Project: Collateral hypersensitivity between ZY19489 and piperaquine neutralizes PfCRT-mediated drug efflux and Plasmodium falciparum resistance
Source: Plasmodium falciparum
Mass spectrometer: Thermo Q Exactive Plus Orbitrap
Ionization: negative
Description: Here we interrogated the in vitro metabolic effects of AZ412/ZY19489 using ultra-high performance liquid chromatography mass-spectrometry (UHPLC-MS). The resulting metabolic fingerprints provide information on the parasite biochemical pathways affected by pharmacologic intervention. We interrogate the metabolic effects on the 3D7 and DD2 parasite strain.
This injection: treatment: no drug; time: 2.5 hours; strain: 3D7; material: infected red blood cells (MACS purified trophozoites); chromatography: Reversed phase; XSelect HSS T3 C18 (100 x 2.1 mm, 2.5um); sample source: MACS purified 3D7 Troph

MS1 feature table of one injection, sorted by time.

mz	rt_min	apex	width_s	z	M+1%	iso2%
266.177	18.78	5.2e5	10	-	-	-
252.198	18.78	2.7e5	6	1	16	-
267.209	18.78	1.4e5	6	1	15	-
347.212	18.78	1.1e5	9	-	-	-
369.314	18.78	7.1e4	9	-	-	-
333.202	18.78	6.8e4	19	-	-	-
355.298	18.78	6.4e4	27	-	-	-
479.351	18.78	6.0e4	6	-	-	-
284.152	18.80	2.9e5	5	1	15	-
250.146	18.80	1.2e5	25	-	-	-
299.199	18.81	1.6e5	9	1	14	-
327.267	18.81	1.0e5	6	-	-	-
269.141	18.81	5.4e4	5	-	-	-
294.209	18.82	2.0e5	6	1	17	53
264.162	18.83	1.6e5	9	-	-	-
411.241	18.84	1.3e5	5	1	22	-
390.286	18.84	1.3e5	15	-	-	-
353.050	18.84	1.0e5	5	-	-	-
335.199	18.84	5.4e4	6	-	-	-
291.173	18.85	2.0e5	5	-	-	-
331.181	18.85	1.4e5	11	-	-	-
328.178	18.85	1.2e5	17	-	-	-
522.357	18.85	1.1e5	10	1	29	-
354.303	18.85	8.9e4	10	-	-	-
336.183	18.85	6.9e4	12	-	-	-
389.289	18.85	5.8e4	25	-	-	-
358.206	18.86	1.1e5	10	-	-	-
378.192	18.86	7.6e4	7	-	-	-
273.191	18.86	7.2e4	55	-	-	-
305.188	18.86	6.8e4	12	-	-	-
392.177	18.86	6.2e4	7	-	-	-
434.312	18.86	6.2e4	11	-	-	-
448.328	18.86	5.9e4	5	-	-	-
325.178	18.86	5.3e4	9	-	-	-
282.149	18.87	3.4e5	6	1	14	33
473.325	18.87	2.7e5	5	1	27	-
353.319	18.87	1.2e5	6	-	-	-
359.187	18.87	7.5e4	6	-	-	-
531.440	18.87	5.6e4	5	-	-	-
292.178	18.88	4.4e5	6	1	14	-
252.161	18.88	3.2e5	8	1	16	-
536.372	18.88	1.4e5	5	1	35	-
360.183	18.88	1.2e5	6	-	-	-
294.220	18.88	6.4e4	5	-	-	-
374.199	18.88	5.7e4	6	-	-	-
539.372	18.89	1.5e5	6	1	31	-
937.245	18.89	9.1e4	6	1	54	-
470.325	18.89	7.8e4	5	-	-	-
329.171	18.89	6.9e4	5	-	-	-
550.388	18.89	6.8e4	5	-	-	-
373.182	18.89	6.6e4	5	-	-	-
489.297	18.89	6.6e4	5	-	-	-
373.142	18.89	5.7e4	4	-	-	-
329.283	18.89	5.3e4	5	-	-	-
467.315	18.90	4.1e5	5	1	29	-
329.192	18.90	3.6e5	6	1	29	-
537.357	18.90	3.4e5	5	1	29	-
322.165	18.90	3.3e5	5	1	17	-
357.277	18.90	1.8e5	6	-	-	-
521.362	18.90	1.6e5	5	1	24	-
523.377	18.90	1.5e5	5	1	32	-
543.367	18.90	1.4e5	6	1	31	-
484.341	18.90	1.3e5	5	1	26	-
311.207	18.90	1.3e5	11	-	-	-
344.194	18.90	1.3e5	5	-	-	-
503.312	18.90	1.3e5	4	-	-	-
438.108	18.90	1.2e5	5	-	-	-
338.272	18.90	1.2e5	7	-	-	-
280.157	18.90	1.1e5	15	-	-	-
310.168	18.90	1.1e5	20	-	-	-
553.388	18.90	1.1e5	5	-	-	-
374.218	18.90	1.1e5	8	-	-	-
336.150	18.90	1.1e5	5	-	-	-
374.179	18.90	9.6e4	5	-	-	-
331.225	18.90	7.9e4	26	-	-	-
360.202	18.90	7.3e4	8	-	-	-
525.393	18.90	7.2e4	5	-	-	-
538.388	18.90	6.8e4	7	-	-	-
254.214	18.90	6.5e4	6	-	-	-
464.315	18.90	6.2e4	4	-	-	-
276.138	18.90	6.1e4	6	-	-	-
417.189	18.90	5.7e4	5	-	-	-
372.252	18.90	5.7e4	7	-	-	-
418.186	18.90	5.6e4	5	-	-	-
541.388	18.90	5.6e4	7	-	-	-
268.229	18.90	5.4e4	8	-	-	-
493.367	18.90	5.4e4	8	-	-	-
580.472	18.91	4.6e5	5	1	38	-
266.214	18.91	3.9e5	6	1	19	-
469.330	18.91	1.5e5	6	1	26	-
301.186	18.91	7.0e4	22	-	-	-
494.314	18.91	5.9e4	3	-	-	-
416.229	18.91	5.8e4	11	-	-	-
554.383	18.91	5.2e4	8	-	-	-
253.145	18.92	4.9e5	5	1	16	-
325.215	18.92	2.6e5	19	-	-	-
566.456	18.92	1.6e5	7	1	29	-
519.346	18.92	1.6e5	4	-	-	-
430.205	18.92	1.0e5	6	-	-	-
359.171	18.92	7.0e4	5	-	-	-
341.987	18.92	7.0e4	4	-	-	-
593.383	18.92	6.9e4	5	-	-	-
375.280	18.93	5.0e5	7	1	22	30
385.309	18.93	4.1e5	7	1	25	-
341.210	18.93	2.7e5	8	1	17	-
350.235	18.93	2.2e5	6	1	23	-
360.294	18.93	1.6e5	12	1	19	-
314.154	18.93	1.0e5	6	-	-	-
429.209	18.93	8.2e4	6	-	-	-
386.219	18.93	7.3e4	14	-	-	-
427.356	18.93	7.2e4	15	-	-	-
636.498	18.93	6.9e4	6	-	-	-
271.156	18.93	6.0e4	17	-	-	-
401.216	18.94	4.0e5	6	1	15	32
388.272	18.94	2.0e5	5	1	20	-
498.357	18.94	8.2e4	6	-	-	-
551.372	18.94	7.5e4	7	-	-	-
540.404	18.94	7.4e4	9	-	-	-
451.320	18.94	6.5e4	9	-	-	-
328.251	18.94	6.1e4	13	-	-	-
505.330	18.94	5.9e4	5	-	-	-
404.301	18.94	5.6e4	12	-	-	-
395.293	18.95	2.5e5	8	1	25	-
420.277	18.95	1.5e5	4	1	29	-
277.193	18.95	1.1e5	12	-	-	-
935.229	18.95	1.0e5	7	1	56	-
372.277	18.95	8.4e4	9	-	-	-
389.253	18.95	6.3e4	6	-	-	-
318.230	18.95	5.9e4	14	-	-	-
312.230	18.95	5.3e4	8	-	-	-
257.188	18.96	3.5e5	7	1	13	-
316.909	18.96	2.2e5	5	-	-	-
293.165	18.96	1.5e5	6	-	-	-
320.903	18.96	1.3e5	5	-	-	-
441.335	18.96	1.3e5	6	1	27	-
390.249	18.96	1.2e5	8	-	-	-
354.266	18.96	8.3e4	7	-	-	-
346.242	18.96	6.9e4	8	-	-	-
426.324	18.96	6.3e4	10	-	-	-
411.324	18.96	6.2e4	14	-	-	-
467.111	18.96	6.1e4	7	-	-	-
295.162	18.96	5.6e4	4	-	-	-
384.314	18.96	5.3e4	8	-	-	-
301.214	18.97	4.7e5	6	1	16	-
370.225	18.97	4.4e5	6	1	18	-
370.261	18.97	3.6e5	5	1	20	-
318.906	18.97	2.9e5	5	-	-	-
289.167	18.97	1.4e5	20	-	-	-
383.293	18.97	1.4e5	5	-	-	-
271.204	18.97	1.2e5	19	-	-	-
452.304	18.97	8.5e4	4	-	-	-
277.170	18.97	8.3e4	5	-	-	-
477.179	18.97	8.2e4	7	-	-	-
352.251	18.97	7.3e4	7	-	-	-
422.293	18.97	7.0e4	6	-	-	-
406.244	18.97	6.8e4	11	-	-	-
305.175	18.97	6.7e4	4	-	-	-
483.419	18.98	8.2e4	6	-	-	-
533.434	18.98	7.5e4	5	-	-	-
346.181	18.98	6.8e4	7	-	-	-
535.450	18.98	6.6e4	4	-	-	-
307.181	18.98	5.9e4	7	-	-	-
437.340	18.98	5.9e4	17	-	-	-
451.356	18.99	5.4e5	6	1	29	-
429.299	18.99	1.8e5	6	1	24	-
453.372	19.00	4.1e5	7	1	27	-
393.350	19.00	2.0e5	8	1	22	-
424.309	19.00	1.7e5	7	1	28	-
255.172	19.00	1.5e5	7	-	-	-
303.194	19.00	1.4e5	14	-	-	-
382.309	19.00	5.9e4	6	-	-	-
300.238	19.00	5.5e4	7	-	-	-
387.325	19.01	1.2e5	8	-	-	-
344.209	19.01	1.0e5	66	-	-	-
461.184	19.01	1.0e5	9	-	-	-
305.050	19.01	8.9e4	33	-	-	-
387.252	19.01	6.5e4	41	-	-	-
470.398	19.01	6.3e4	8	-	-	-
292.204	19.01	5.7e4	5	-	-	-
307.043	19.02	7.0e4	39	-	-	-
377.296	19.02	6.8e4	10	-	-	-
299.151	19.02	6.2e4	5	-	-	-
318.185	19.03	3.8e5	7	1	18	33
388.247	19.03	7.3e4	9	-	-	-
353.319	19.04	1.2e5	7	-	-	-
484.378	19.04	1.0e5	7	-	-	-
386.329	19.04	1.0e5	7	-	-	-
409.345	19.04	6.9e4	7	-	-	-
510.365	19.04	5.4e4	8	-	-	-
393.241	19.04	5.4e4	34	-	-	-
443.387	19.04	5.4e4	7	-	-	-
293.188	19.05	2.3e5	7	1	18	-
281.188	19.05	1.5e5	15	-	-	-
469.367	19.05	1.4e5	7	1	29	-
315.183	19.05	7.6e4	6	-	-	-
565.425	19.05	7.1e4	4	-	-	-
310.277	19.05	6.9e4	7	-	-	-
357.241	19.06	5.2e5	12	1	19	-
388.234	19.06	4.2e5	6	1	17	-
387.237	19.06	2.1e5	6	-	-	-
